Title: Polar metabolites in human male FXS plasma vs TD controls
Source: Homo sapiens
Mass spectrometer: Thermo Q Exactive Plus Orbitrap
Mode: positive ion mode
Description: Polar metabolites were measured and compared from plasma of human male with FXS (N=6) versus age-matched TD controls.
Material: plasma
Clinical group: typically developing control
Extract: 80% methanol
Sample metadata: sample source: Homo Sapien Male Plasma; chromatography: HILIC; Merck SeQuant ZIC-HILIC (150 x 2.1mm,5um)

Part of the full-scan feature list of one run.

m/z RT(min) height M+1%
202.108 6.22 5.8e4 -
211.107 6.24 1.9e5 -
129.066 6.24 1.6e5 -
222.112 6.24 1.4e5 -
199.086 6.24 1.1e5 -
212.104 6.24 1.1e5 -
239.248 6.24 1.0e5 -
368.425 6.24 8.7e4 -
196.108 6.24 8.7e4 -
221.092 6.24 8.4e4 -
127.058 6.24 8.4e4 -
236.149 6.24 7.3e4 -
142.123 6.24 6.2e4 -
186.123 6.27 4.5e5 -
187.108 6.27 4.0e5 -
128.954 6.27 1.7e5 -
163.098 6.27 9.9e4 -
212.105 6.27 8.0e4 -
223.107 6.27 7.8e4 -
253.147 6.27 6.5e4 -
157.170 6.27 5.7e4 -
177.113 6.27 5.4e4 -
228.170 6.27 5.0e4 -
197.128 6.29 1.8e5 -
143.154 6.29 1.6e5 -
209.092 6.29 1.1e5 -
219.134 6.32 3.0e5 -
201.123 6.32 2.5e5 -
157.133 6.32 2.3e5 -
191.081 6.32 1.4e5 -
160.901 6.32 8.9e4 -
172.133 6.32 8.0e4 -
119.049 6.32 7.8e4 -
150.077 6.34 4.0e5 -
142.097 6.34 2.6e5 -
155.154 6.34 2.2e5 -
520.508 6.34 1.6e5 -
122.071 6.34 1.3e5 -
130.081 6.34 1.2e5 -
208.108 6.34 1.1e5 -
137.082 6.34 1.1e5 -
170.099 6.34 1.0e5 -
261.087 6.34 8.4e4 -
164.082 6.34 8.3e4 -
144.927 6.34 7.0e4 -
108.045 6.34 6.9e4 -
209.128 6.34 6.3e4 -
127.050 6.36 2.4e5 -
178.107 6.36 1.5e5 -
112.076 6.36 1.1e5 -
147.076 6.36 8.1e4 -
177.095 6.36 6.6e4 -
206.092 6.36 5.7e4 -
192.074 6.39 3.5e5 -
118.094 6.39 9.3e4 -
114.128 6.39 6.8e4 -
204.179 6.39 6.4e4 -
144.113 6.41 4.2e5 -
162.050 6.41 4.1e5 -
80.050 6.41 2.7e5 -
112.100 6.41 1.9e5 -
244.079 6.41 1.7e5 -
162.076 6.41 1.5e5 -
212.084 6.41 1.2e5 -
246.181 6.41 1.1e5 -
212.105 6.41 1.0e5 -
196.097 6.41 6.4e4 -
222.116 6.43 1.8e5 -
314.138 6.43 1.6e5 -
174.050 6.43 1.5e5 -
257.074 6.43 1.4e5 -
758.568 6.43 1.2e5 -
73.078 6.43 1.2e5 -
170.086 6.43 1.1e5 -
217.118 6.43 1.0e5 -
170.064 6.43 9.3e4 -
118.128 6.43 8.8e4 -
786.599 6.43 8.6e4 -
320.143 6.43 7.4e4 -
178.072 6.43 7.2e4 -
452.880 6.43 6.1e4 -
118.082 6.46 4.0e5 -
198.123 6.46 1.9e5 -
196.064 6.46 1.6e5 -
131.082 6.46 1.3e5 -
160.133 6.46 1.1e5 -
193.133 6.46 1.1e5 -
120.093 6.46 1.1e5 -
118.097 6.46 9.5e4 -
248.169 6.46 6.8e4 -
161.092 6.46 6.4e4 -
128.082 6.48 1.6e5 -
616.176 6.48 1.6e5 48
118.045 6.48 9.2e4 -
119.092 6.48 8.6e4 -
119.086 6.48 7.7e4 -
108.045 6.48 7.3e4 -
301.110 6.48 7.3e4 -
171.145 6.48 5.9e4 -
160.108 6.51 3.2e5 -
